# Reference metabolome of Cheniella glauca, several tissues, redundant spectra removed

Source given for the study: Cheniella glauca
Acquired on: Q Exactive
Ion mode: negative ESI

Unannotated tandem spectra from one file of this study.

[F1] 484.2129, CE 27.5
74.0234:237 99.0551:222 128.0342:571 143.0452:838 160.0063:249 179.0455:201 210.0880:156 254.0780:329 272.0887:499 306.0764:999

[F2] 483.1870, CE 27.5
71.0125:37 107.0128:33 123.0077:154 125.0233:159 139.0026:50 140.0106:38 151.0027:114 168.0055:46 169.0133:203 483.1866:999

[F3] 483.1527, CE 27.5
59.0126:30 71.0125:37 78.9577:204 79.9561:28 96.9589:999 96.9685:420 98.0236:162 123.0078:33 125.0235:78 169.0134:51

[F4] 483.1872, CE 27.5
59.0125:49 71.0125:42 123.0077:176 125.0234:196 139.0027:45 140.0106:47 151.0027:127 168.0056:51 169.0133:249 483.1869:999

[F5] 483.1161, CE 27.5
59.0125:149 112.9869:285 125.0233:714 145.0133:394 169.0133:740 263.0565:149 313.0564:130 331.0670:197 439.0870:222 483.1231:999

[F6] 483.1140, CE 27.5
85.0283:44 113.9946:87 115.0029:50 119.0491:279 163.0391:237 174.0159:90 277.0562:158 337.0775:999 338.0815:57 483.1152:168

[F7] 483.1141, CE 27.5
123.0077:182 125.0233:363 139.0027:307 140.0105:177 151.0023:86 154.0262:178 168.0060:88 169.0133:448 183.0291:123 483.1142:999

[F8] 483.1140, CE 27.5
107.0127:97 123.0076:153 125.0233:452 139.0027:354 140.0105:157 154.0263:234 168.0057:154 169.0134:507 313.0567:149 483.1140:999

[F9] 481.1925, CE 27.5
57.0332:334 59.0125:999 71.0125:599 73.0282:706 89.0231:323 99.0439:214 101.0232:595 337.1501:929 379.1606:555 481.1925:914

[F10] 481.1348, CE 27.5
59.0124:88 71.0124:62 111.0074:63 123.0075:134 125.0233:357 151.0029:119 167.0704:701 169.0134:507 313.0563:283 481.1351:999

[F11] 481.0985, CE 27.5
59.0125:347 71.0125:261 123.0441:399 125.0233:598 167.0341:658 169.0133:603 313.0564:493 337.1503:470 379.1605:275 481.0984:999

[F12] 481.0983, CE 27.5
81.0332:69 123.0440:427 125.0233:481 151.0026:65 167.0340:931 169.0132:435 191.0341:63 211.0242:71 313.0564:190 481.0983:999

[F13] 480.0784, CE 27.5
72.9918:532 111.0078:349 123.0077:336 125.0234:244 165.0549:551 169.0133:220 206.0086:330 255.0507:999 271.0452:195 312.0725:405

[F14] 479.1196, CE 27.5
107.0127:55 123.0077:92 125.0233:289 151.0027:66 165.0548:109 169.0133:363 271.0456:111 313.0564:100 461.1090:63 479.1191:999

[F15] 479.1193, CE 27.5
59.0124:113 107.0127:145 123.0076:278 125.0233:793 151.0027:151 165.0548:287 169.0133:999 211.0242:128 313.0564:234 479.1192:890

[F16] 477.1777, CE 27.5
59.0125:139 93.0333:69 152.0469:434 165.0548:167 167.0704:999 194.0577:222 209.0812:227 269.1758:72 301.0350:76 315.1237:353

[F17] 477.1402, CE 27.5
59.0125:229 79.0176:112 119.0491:588 123.0439:110 127.0390:144 135.0441:632 153.0548:110 179.0341:513 195.0292:266 315.0872:999

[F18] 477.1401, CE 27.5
79.0176:178 111.0438:26 135.0441:999 136.0475:31 153.0548:48 179.0341:809 180.0374:34 315.0872:808 316.0901:81 477.1400:216

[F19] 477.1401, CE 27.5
59.0125:121 71.0125:77 79.0176:154 135.0441:883 179.0341:649 289.0717:74 301.0349:76 315.0522:77 315.0870:999 316.0897:98

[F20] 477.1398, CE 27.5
107.0127:122 123.0077:144 125.0233:835 145.0284:169 151.0028:99 169.0133:999 211.0240:204 271.0457:309 313.0565:396 477.1429:319

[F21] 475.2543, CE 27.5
59.0125:999 71.0125:232 85.0282:55 89.0232:254 101.0232:157 113.0234:96 119.0340:113 161.0443:79 179.0551:87 415.2336:195

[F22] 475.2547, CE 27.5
59.0125:999 71.0125:221 85.0281:47 89.0232:262 101.0231:152 113.0233:131 119.0337:126 161.0449:93 179.0545:62 415.2337:157

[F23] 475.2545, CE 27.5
59.0125:999 71.0125:390 73.0282:97 85.0282:137 89.0232:104 101.0232:226 113.0233:165 161.0445:327 253.1807:95 415.2336:355

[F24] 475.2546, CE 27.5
59.0125:999 71.0125:380 73.0281:101 85.0282:132 89.0231:94 101.0232:221 113.0233:165 161.0446:400 253.1804:81 415.2336:348

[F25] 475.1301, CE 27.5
67.9714:91 71.0127:159 72.9918:168 78.9578:110 89.0230:165 96.9684:458 115.0024:166 133.0132:999 133.0493:236 135.0282:121

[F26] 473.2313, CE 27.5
59.0125:999 71.0126:439 85.0283:217 89.0230:440 101.0232:258 113.0231:277 217.0034:146 251.1643:158 415.2347:161 437.2381:630

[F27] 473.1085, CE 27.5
59.0125:120 71.0124:107 72.9919:111 96.9590:179 123.0438:89 125.0230:156 135.0441:999 162.0216:96 179.0342:732 183.0289:232

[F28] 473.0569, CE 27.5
72.9918:959 103.0026:999 109.0285:617 123.0074:605 139.0027:554 181.0498:667 197.0451:725 255.0514:615 271.0455:539 305.0515:588

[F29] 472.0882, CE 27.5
151.0028:239 214.0137:665 271.0243:398 285.0399:253 299.0193:475 300.0264:290 313.0346:181 322.0352:414 340.0456:999 472.0874:913

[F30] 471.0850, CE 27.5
59.0125:175 109.0284:136 119.0491:422 125.0233:313 137.0234:307 145.0285:437 163.0392:345 245.0816:115 271.0613:120 289.0717:999
